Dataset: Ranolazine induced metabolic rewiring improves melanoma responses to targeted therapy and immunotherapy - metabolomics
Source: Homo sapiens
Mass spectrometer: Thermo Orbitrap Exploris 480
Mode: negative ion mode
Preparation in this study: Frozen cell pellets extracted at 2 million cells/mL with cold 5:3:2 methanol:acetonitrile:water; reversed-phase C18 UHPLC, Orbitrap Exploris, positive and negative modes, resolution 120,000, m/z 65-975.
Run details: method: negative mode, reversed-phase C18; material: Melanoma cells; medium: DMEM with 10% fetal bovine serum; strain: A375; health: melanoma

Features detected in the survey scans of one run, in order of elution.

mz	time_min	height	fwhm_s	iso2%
672.854	0.90	5.3e4	6	-
310.935	0.90	2.6e5	8	-
444.894	0.90	9.6e4	6	-
550.858	0.90	8.2e4	5	-
676.888	0.90	7.9e4	8	-
344.932	0.90	7.3e4	9	-
324.914	0.90	6.9e4	10	-
596.900	0.90	5.0e4	5	-
190.955	0.91	3.8e5	12	-
420.933	0.91	3.2e5	9	-
392.938	0.91	2.2e5	8	-
458.910	0.91	1.4e5	6	-
244.963	0.91	9.0e4	9	-
446.910	0.91	7.2e4	8	-
172.958	0.91	6.8e4	4	-
482.871	0.91	6.2e4	6	-
334.896	0.91	5.4e4	8	-
410.904	0.91	5.3e4	8	-
270.942	0.91	4.1e5	9	-
378.922	0.91	1.6e5	9	-
406.917	0.91	1.5e5	10	-
152.978	0.91	1.3e5	26	-
376.907	0.91	1.2e5	8	-
435.952	0.91	5.7e4	2	-
162.960	0.92	2.3e5	10	-
528.913	0.92	1.1e5	8	-
74.962	0.92	6.7e4	17	-
484.887	0.92	6.0e4	6	-
145.963	0.92	2.4e5	64	-
262.929	0.92	8.1e4	9	-
313.079	0.93	8.5e4	2	-
416.899	0.93	7.6e4	8	-
294.904	0.93	5.1e4	6	-
256.927	0.93	1.8e5	9	-
182.989	0.93	1.6e5	12	-
296.919	0.93	9.3e4	10	-
243.062	0.93	5.3e4	3	-
474.905	0.93	5.2e4	8	-
290.924	0.93	7.2e4	14	-
227.398	0.94	1.3e5	4	-
116.929	0.94	7.2e5	25	-
89.024	0.95	5.3e5	2	-
121.030	0.95	2.5e5	10	-
218.950	0.95	2.1e5	18	-
306.956	0.95	5.8e4	20	-
180.926	0.95	7.4e4	9	-
98.025	0.96	2.6e5	12	-
258.942	0.97	1.1e5	12	-
450.944	0.97	1.0e5	16	-
117.929	0.97	7.8e4	25	-
286.937	0.97	5.9e4	23	-
408.933	0.97	5.5e4	14	-
96.970	0.98	7.2e5	9	-
89.024	0.98	5.3e5	2	-
340.945	0.98	1.7e5	14	-
368.940	0.98	9.3e4	32	-
385.964	0.98	5.2e4	5	-
222.937	0.98	1.1e5	13	-
99.009	0.98	7.4e4	4	-
208.921	0.99	5.3e4	7	-
78.919	1.01	5.7e4	4	-
134.047	1.02	3.8e5	1	-
75.009	1.02	3.7e5	5	-
283.029	1.03	5.3e4	7	-
157.123	1.04	7.4e5	36	-
86.025	1.04	1.9e5	23	-
84.991	1.05	4.6e5	2	-
87.009	1.05	2.0e5	4	-
99.009	1.05	7.7e4	4	-
302.969	1.05	7.6e4	26	-
134.047	1.06	4.0e5	4	-
97.041	1.06	2.2e5	29	-
227.402	1.06	7.4e4	3	-
96.009	1.06	5.5e4	47	-
84.991	1.07	4.1e5	4	-
87.020	1.07	7.6e4	66	-
201.026	1.08	1.4e5	13	-
69.009	1.08	1.2e5	29	-
68.014	1.09	3.7e5	21	-
98.025	1.09	2.9e5	6	-
121.030	1.09	2.5e5	2	-
317.977	1.09	1.1e5	27	-
136.052	1.09	6.1e4	43	-
89.024	1.10	4.9e5	4	-
87.009	1.11	2.1e5	4	-
384.972	1.11	5.4e4	21	-
65.015	1.11	9.5e4	34	-
134.047	1.12	3.7e5	3	-
121.030	1.12	2.3e5	3	-
227.401	1.12	9.0e4	6	-
107.025	1.13	6.4e4	20	-
96.970	1.14	6.1e5	3	-
84.991	1.14	3.0e5	5	-
113.036	1.14	1.4e5	15	-
99.020	1.14	1.4e5	15	-
114.020	1.14	1.1e5	52	-
91.030	1.14	6.1e4	33	-
299.006	1.14	5.0e4	13	-
134.047	1.15	4.2e5	3	-
96.970	1.16	5.8e5	1	-
